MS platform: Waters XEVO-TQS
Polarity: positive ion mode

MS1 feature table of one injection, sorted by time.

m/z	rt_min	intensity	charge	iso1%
776.566	8.58	3.2e7	-	-
543.277	8.62	4.6e7	-	-
499.294	8.62	4.3e7	-	-
499.486	8.62	4.2e7	-	-
543.661	8.62	4.2e7	-	-
145.721	8.62	4.1e7	-	-
543.149	8.62	3.9e7	-	-
849.418	8.62	3.6e7	-	-
717.156	8.62	3.5e7	-	-
804.798	8.65	3.8e7	-	-
805.054	8.65	3.7e7	-	-
574.008	8.72	6.7e7	-	-
595.519	8.72	5.2e7	-	-
551.600	8.75	5.7e7	-	-
595.967	8.82	9.5e7	-	-
595.903	8.82	6.3e7	-	-
100.316	8.82	4.7e7	-	-
565.941	8.82	4.4e7	-	-
565.493	8.85	8.9e7	-	-
565.557	8.85	8.4e7	-	-
565.429	8.85	8.4e7	-	-
565.621	8.85	8.2e7	-	-
565.301	8.85	7.9e7	-	-
565.365	8.85	7.8e7	-	-
565.685	8.85	7.2e7	-	-
565.749	8.85	6.9e7	-	-
565.237	8.85	6.8e7	-	-
565.173	8.85	6.2e7	-	-
565.109	8.85	6.1e7	-	-
565.045	8.89	5.1e7	-	-
744.172	8.89	4.1e7	-	-
776.374	8.89	4.1e7	-	-
587.452	8.89	4.0e7	-	-
628.553	8.92	5.3e7	-	-
655.890	8.92	4.8e7	-	-
788.537	8.92	4.5e7	-	-
521.125	8.92	4.4e7	-	-
499.294	8.92	4.3e7	-	-
628.681	8.92	4.0e7	-	-
584.443	8.92	3.9e7	-	-
